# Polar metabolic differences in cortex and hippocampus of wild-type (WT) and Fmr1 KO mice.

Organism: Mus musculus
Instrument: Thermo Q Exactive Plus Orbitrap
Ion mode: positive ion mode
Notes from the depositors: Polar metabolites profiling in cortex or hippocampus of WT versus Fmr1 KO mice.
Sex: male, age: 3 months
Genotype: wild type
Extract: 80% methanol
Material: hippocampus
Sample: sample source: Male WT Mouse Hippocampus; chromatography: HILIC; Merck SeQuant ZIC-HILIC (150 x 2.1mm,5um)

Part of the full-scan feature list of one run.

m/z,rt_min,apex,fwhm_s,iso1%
197.101,13.15,5.8e5,20,-
213.075,13.15,1.3e5,16,-
386.206,13.18,5.0e5,22,15
757.081,13.18,2.3e5,32,-
757.149,13.18,1.6e5,20,-
714.894,13.18,1.1e5,12,-
710.076,13.18,1.0e5,13,-
292.198,13.18,8.8e4,7,-
175.128,13.20,3.9e5,9,-
219.083,13.20,1.7e5,25,-
709.826,13.20,1.6e5,49,-
715.969,13.20,1.2e5,20,-
161.079,13.20,7.5e4,7,-
933.552,13.23,3.7e5,14,-
738.004,13.23,1.4e5,36,-
175.127,13.25,4.2e5,29,-
260.171,13.25,2.1e5,29,-
757.016,13.25,1.8e5,36,-
709.576,13.25,1.2e5,15,-
159.096,13.25,8.5e4,15,-
933.607,13.27,4.8e5,29,-
175.112,13.27,4.8e5,28,-
932.942,13.27,2.5e5,7,109
668.074,13.27,2.2e5,20,-
122.076,13.27,1.4e5,26,-
737.804,13.27,1.4e5,26,-
94.066,13.30,1.0e5,60,-
252.163,13.32,1.0e5,17,-
932.884,13.35,2.3e5,26,-
989.054,13.35,2.0e5,30,-
692.006,13.35,1.7e5,19,-
112.087,13.35,1.4e5,33,-
988.231,13.35,1.3e5,16,-
143.118,13.35,8.8e4,36,-
160.076,13.37,6.1e5,83,-
215.154,13.37,5.5e5,13,-
740.000,13.37,1.9e5,13,-
152.057,13.37,1.1e5,70,-
668.130,13.39,2.2e5,9,-
840.600,13.39,1.2e5,13,-
987.523,13.39,9.7e4,38,-
932.718,13.44,8.7e4,22,-
884.419,13.47,1.4e5,16,-
274.092,13.47,7.4e4,44,-
177.102,13.49,7.8e4,45,-
840.448,13.52,1.5e5,16,-
709.639,13.52,1.3e5,16,-
840.399,13.54,1.9e5,15,-
934.219,13.54,1.5e5,12,-
714.640,13.54,1.2e5,15,-
86.097,13.56,5.0e5,6,-
142.948,13.56,1.6e5,190,-
932.831,13.56,1.5e5,6,-
161.079,13.56,7.1e4,31,-
144.102,13.56,5.7e4,12,-
668.249,13.59,9.2e4,20,-
987.758,13.59,8.1e4,13,-
710.077,13.59,7.6e4,22,-
210.196,13.61,7.2e4,45,-
277.199,13.61,6.2e4,39,-
840.299,13.64,8.7e4,10,-
137.046,13.66,6.0e4,16,-
757.084,13.69,7.6e4,20,-
128.107,13.69,6.3e4,35,-
142.123,13.69,4.8e4,23,-
840.449,13.71,1.4e5,19,-
934.164,13.71,1.3e5,44,-
125.038,13.71,6.7e4,18,-
149.060,13.71,5.8e4,22,-
212.084,13.71,5.0e4,41,-
79.022,13.71,4.8e4,10,-
668.132,13.73,1.5e5,10,-
107.071,13.73,6.6e4,32,-
72.045,13.73,5.3e4,20,-
279.101,13.73,4.9e4,19,-
118.091,13.73,4.8e4,20,-
738.139,13.76,1.2e5,17,-
140.143,13.78,5.7e4,15,-
934.998,13.83,1.0e5,13,-
709.641,13.83,5.9e4,7,-
932.942,13.86,1.0e5,35,-
667.956,13.86,8.3e4,20,-
840.548,13.86,8.2e4,13,-
932.830,13.86,6.9e4,12,-
709.764,13.86,6.7e4,16,-
176.961,13.88,5.2e4,20,-
177.958,13.90,4.5e4,10,-
840.500,13.93,1.2e5,26,-
884.682,13.95,2.7e5,20,-
884.524,13.95,2.5e5,19,-
840.697,13.95,1.0e5,18,-
105.074,13.95,5.3e4,13,-
840.348,13.98,1.4e5,15,-
143.154,13.98,5.0e4,7,-
137.046,14.05,5.6e4,16,-
314.269,14.05,5.3e4,19,-
134.118,14.05,4.2e4,13,-
812.074,14.08,3.0e5,20,-
761.133,14.08,2.2e5,7,-
811.809,14.08,1.7e5,28,123
716.479,14.08,1.7e5,10,-
761.071,14.08,1.4e5,20,-
716.714,14.08,1.4e5,22,-
716.420,14.08,9.7e4,13,-
870.078,14.08,7.9e4,7,-
761.258,14.10,4.2e5,12,-
716.655,14.10,2.0e5,19,-
987.704,14.10,8.4e4,18,-
761.196,14.12,4.1e5,12,-
761.383,14.12,3.5e5,15,-
761.321,14.12,3.1e5,18,30
761.445,14.12,3.0e5,9,64
716.596,14.12,2.1e5,15,-
811.941,14.12,2.0e5,13,-
716.537,14.12,1.8e5,19,-
716.834,14.12,1.6e5,9,-
813.142,14.12,1.4e5,20,-
869.865,14.12,1.1e5,16,-
158.083,14.12,6.6e4,18,-
81.070,14.12,5.1e4,13,-
811.874,14.15,2.5e5,19,-
840.597,14.15,1.1e5,26,-
761.632,14.15,1.0e5,16,-
813.408,14.15,1.0e5,23,-
716.773,14.15,9.3e4,28,-
812.208,14.17,1.7e5,22,61
869.937,14.17,1.0e5,18,-
676.899,14.17,9.9e4,12,-
764.134,14.17,8.3e4,6,-
217.107,14.17,5.1e4,18,-
812.008,14.20,3.7e5,16,-
761.008,14.20,1.2e5,13,142
870.007,14.20,1.1e5,22,-
765.381,14.20,1.1e5,9,-
870.224,14.20,1.0e5,12,-
870.151,14.20,9.0e4,20,-
812.943,14.20,8.9e4,16,125
932.828,14.20,8.5e4,7,-
143.118,14.20,6.9e4,18,-
761.696,14.20,6.7e4,19,-
256.263,14.20,4.8e4,16,-
761.572,14.22,1.6e5,18,-
987.523,14.22,8.2e4,12,-
668.132,14.25,8.4e4,12,-
813.542,14.25,6.7e4,12,-
709.765,14.27,1.1e5,16,-
764.199,14.27,6.9e4,13,-
274.092,14.27,5.7e4,12,-
314.269,14.27,5.3e4,56,-
884.418,14.29,1.1e5,32,-
988.289,14.32,1.2e5,22,-
111.117,14.32,5.9e4,63,-
118.091,14.32,4.9e4,20,-
813.342,14.34,1.1e5,10,-
693.656,14.37,8.9e4,10,-
709.701,14.39,5.6e4,13,-
212.085,14.39,4.6e4,22,-
739.798,14.42,4.6e4,16,-
106.087,14.42,4.3e4,16,-
716.419,14.46,7.5e4,12,-
146.081,14.49,3.6e4,10,-
124.041,14.51,4.9e4,42,-
177.958,14.51,4.7e4,45,-
138.055,14.54,5.1e4,31,-
884.998,14.56,9.5e4,16,-
219.174,14.56,5.0e4,44,-
160.170,14.56,4.3e4,9,-
884.471,14.59,1.4e5,26,-
884.892,14.64,9.3e4,22,-
989.053,14.66,8.6e4,18,-
118.091,14.66,4.7e4,7,-
84.012,14.68,4.8e4,10,-
672.545,14.68,4.6e4,13,-
176.961,14.68,4.4e4,38,-
148.097,14.71,4.5e4,26,-
118.090,14.71,4.4e4,16,-
212.105,14.71,4.2e4,48,-
988.584,14.73,3.2e5,7,-
86.006,14.73,5.8e4,15,-
840.349,14.73,5.2e4,13,-
102.055,14.73,4.3e4,20,-
201.972,14.73,3.8e4,20,-
175.131,14.73,3.7e4,32,-
297.242,14.73,3.7e4,9,-
840.447,14.76,1.5e5,22,-
172.097,14.76,5.0e4,63,-
155.107,14.78,3.9e4,10,-
987.640,14.83,6.8e4,9,-
203.052,14.85,4.1e4,9,-
166.123,14.85,3.8e4,9,-
251.200,14.88,4.9e4,83,-
170.117,14.88,4.5e4,23,-
212.164,14.90,4.3e4,32,-
213.094,14.90,3.8e4,12,-
109.076,14.90,3.8e4,7,-
107.086,14.90,3.6e4,19,-
933.885,14.93,3.3e5,7,-
932.718,14.93,9.4e4,31,-
130.123,14.93,5.3e4,29,-
253.216,14.93,3.6e4,23,-
